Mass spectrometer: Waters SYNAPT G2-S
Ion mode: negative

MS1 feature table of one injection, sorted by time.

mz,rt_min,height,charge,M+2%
437.075,1.88,8.0e2,-,-
272.023,1.88,7.4e2,-,-
379.160,1.88,4.3e2,-,-
609.177,1.88,3.9e2,-,-
245.012,1.90,2.1e3,-,-
184.061,1.90,1.9e3,-,-
278.070,1.90,1.9e3,-,-
124.007,1.90,1.5e3,-,-
254.103,1.90,1.2e3,-,-
384.130,1.90,1.1e3,-,-
367.066,1.90,8.5e2,-,-
332.044,1.92,2.2e3,-,-
317.033,1.92,2.0e3,-,-
243.135,1.92,2.0e3,-,-
159.031,1.92,1.7e3,-,-
303.017,1.92,1.6e3,-,-
157.014,1.92,1.4e3,-,-
347.134,1.92,8.7e2,-,-
321.064,1.92,8.2e2,-,-
183.113,1.92,5.7e2,-,-
267.097,1.93,1.9e3,-,-
234.972,1.93,1.2e3,-,-
325.096,1.93,1.2e3,-,-
331.049,1.93,1.1e3,-,-
359.092,1.93,8.3e2,-,-
639.121,1.93,8.1e2,-,-
210.077,1.93,6.2e2,-,-
263.058,1.93,4.8e2,-,-
431.155,1.93,4.5e2,-,-
308.116,1.95,2.3e3,-,-
275.023,1.95,2.1e3,-,-
252.978,1.95,2.1e3,-,-
202.108,1.95,1.6e3,-,-
280.085,1.95,1.1e3,-,-
187.061,1.95,1.1e3,-,-
291.108,1.95,8.8e2,-,-
491.105,1.95,8.7e2,-,-
225.077,1.95,7.3e2,-,-
234.078,1.97,2.3e3,-,-
258.007,1.97,1.0e3,-,-
337.149,1.97,8.4e2,-,-
308.076,1.97,7.5e2,-,-
316.151,1.97,6.4e2,-,-
325.140,1.97,5.3e2,-,-
165.019,1.97,4.2e2,-,-
429.140,1.97,4.1e2,-,-
272.991,1.97,4.0e2,-,-
309.010,1.99,2.1e3,-,-
176.037,1.99,2.0e3,-,-
193.034,1.99,2.0e3,-,-
333.119,1.99,1.9e3,-,-
116.035,1.99,1.6e3,-,-
319.097,1.99,1.4e3,-,-
266.082,1.99,1.1e3,-,-
303.144,1.99,9.8e2,-,-
289.002,1.99,9.1e2,-,-
289.038,1.99,7.8e2,-,-
389.145,1.99,7.5e2,-,-
427.019,1.99,5.8e2,-,-
147.030,1.99,5.1e2,-,-
363.128,1.99,5.1e2,-,-
433.171,1.99,4.5e2,-,-
178.049,1.99,3.4e2,-,-
228.087,2.00,2.2e3,-,-
361.113,2.00,2.0e3,-,-
403.197,2.00,1.5e3,-,-
149.025,2.00,1.1e3,-,-
215.092,2.00,1.1e3,-,-
301.128,2.00,8.5e2,-,-
353.086,2.00,5.2e2,-,-
357.119,2.00,4.0e2,-,-
417.176,2.02,1.6e3,-,-
209.029,2.02,1.3e3,-,-
189.076,2.02,1.3e3,-,-
244.975,2.02,8.2e2,-,-
355.105,2.02,8.0e2,-,-
379.160,2.02,5.1e2,-,-
389.181,2.05,2.2e3,-,-
178.087,2.05,2.0e3,-,-
262.986,2.05,1.6e3,-,-
450.142,2.05,8.1e2,-,-
147.044,2.05,6.6e2,-,-
176.986,2.05,6.0e2,-,-
415.161,2.07,2.1e3,1,-
230.013,2.07,1.9e3,-,-
148.042,2.07,1.8e3,-,-
287.023,2.07,1.4e3,-,-
200.986,2.07,1.2e3,-,-
128.035,2.07,1.1e3,-,-
121.029,2.07,8.9e2,-,-
190.054,2.08,2.3e3,-,-
307.086,2.08,2.2e3,-,-
387.130,2.08,1.7e3,-,-
216.087,2.08,1.4e3,-,-
103.003,2.08,1.3e3,-,-
211.061,2.08,6.1e2,-,-
261.043,2.08,6.1e2,-,-
267.088,2.08,5.5e2,-,-
207.066,2.08,5.0e2,-,-
213.076,2.08,4.8e2,-,-
249.098,2.10,2.1e3,-,-
274.129,2.10,1.9e3,-,-
623.125,2.10,1.6e3,1,-
313.057,2.10,1.6e3,-,-
178.984,2.10,1.2e3,-,-
142.992,2.10,6.3e2,-,-
419.028,2.10,3.0e2,-,-
199.007,2.12,1.5e3,-,-
258.134,2.12,1.4e3,-,-
565.156,2.12,6.2e2,-,-
413.145,2.12,4.9e2,-,-
195.066,2.13,2.1e3,-,-
508.059,2.13,1.8e3,-,-
178.027,2.13,1.8e3,-,-
134.037,2.13,1.8e3,-,-
189.113,2.13,1.7e3,-,-
633.188,2.13,1.3e3,-,-
200.093,2.13,1.3e3,-,-
543.026,2.13,1.2e3,-,-
541.010,2.13,1.2e3,-,-
149.061,2.13,1.1e3,-,-
133.029,2.13,9.9e2,-,-
229.017,2.13,9.8e2,-,-
188.037,2.13,8.3e2,-,-
529.011,2.13,8.0e2,-,-
259.027,2.13,7.6e2,-,-
477.018,2.13,6.9e2,-,-
256.976,2.13,6.2e2,-,-
494.041,2.13,4.0e2,-,-
389.091,2.13,3.7e2,-,-
336.112,2.13,3.6e2,-,-
498.999,2.15,1.9e3,-,-
348.130,2.15,1.6e3,-,-
214.108,2.15,1.6e3,-,-
270.991,2.15,1.4e3,-,-
456.988,2.15,1.2e3,-,-
369.083,2.15,8.3e2,-,-
447.095,2.15,7.9e2,-,-
216.123,2.15,7.3e2,-,-
472.984,2.15,3.5e2,-,-
349.096,2.15,3.2e2,-,-
693.119,2.15,2.5e2,-,-
223.062,2.17,1.6e3,-,-
377.145,2.17,1.2e3,-,-
622.113,2.17,9.1e2,1,-
345.118,2.17,8.0e2,-,-
402.185,2.17,4.5e2,-,-
361.150,2.17,3.5e2,-,-
284.027,2.17,2.8e2,-,-
204.031,2.17,2.1e2,-,-
385.113,2.19,2.0e3,-,-
617.166,2.19,1.4e3,-,-
287.149,2.19,7.4e2,-,-
189.077,2.19,6.3e2,-,-
479.124,2.19,5.0e2,-,-
231.033,2.20,2.3e3,-,-
440.993,2.20,1.6e3,-,-
290.106,2.20,1.2e3,-,-
421.045,2.20,1.1e3,1,-
116.035,2.20,7.8e2,-,-
449.108,2.20,6.3e2,-,-
317.124,2.20,5.4e2,-,-
447.024,2.20,4.8e2,-,-
152.035,2.20,3.2e2,-,-
709.109,2.23,2.4e3,-,-
218.997,2.23,1.8e3,-,-
363.165,2.23,1.1e3,-,-
245.315,2.23,9.0e2,-,-
1036.154,2.25,1.5e3,1,-
245.403,2.25,1.4e3,-,-
245.561,2.25,1.2e3,-,-
193.035,2.25,1.2e3,-,-
867.131,2.25,1.0e3,-,-
530.985,2.25,9.2e2,-,-
1064.168,2.25,8.7e2,1,-
279.000,2.25,6.6e2,-,-
772.105,2.25,5.6e2,-,-
649.184,2.25,5.6e2,-,-
1019.127,2.25,3.5e2,-,-
346.952,2.25,3.2e2,-,-
182.054,2.25,2.7e2,-,-
245.532,2.27,1.7e3,-,-
245.500,2.27,1.7e3,-,-
411.076,2.27,1.7e3,1,-
754.079,2.27,1.6e3,1,-
245.427,2.27,1.5e3,-,-
753.166,2.27,1.4e3,-,-
249.013,2.27,1.3e3,-,-
1039.110,2.27,1.1e3,-,-
1017.128,2.27,1.0e3,-,-
1060.174,2.27,9.8e2,1,52
648.192,2.27,8.9e2,-,-
522.076,2.27,7.5e2,-,-
245.583,2.27,6.6e2,-,-
772.116,2.27,5.7e2,-,-
776.008,2.27,4.7e2,-,-
588.017,2.27,4.2e2,-,-
801.119,2.27,2.5e2,-,-
1048.167,2.27,2.4e2,-,-
399.167,2.28,1.9e3,-,-
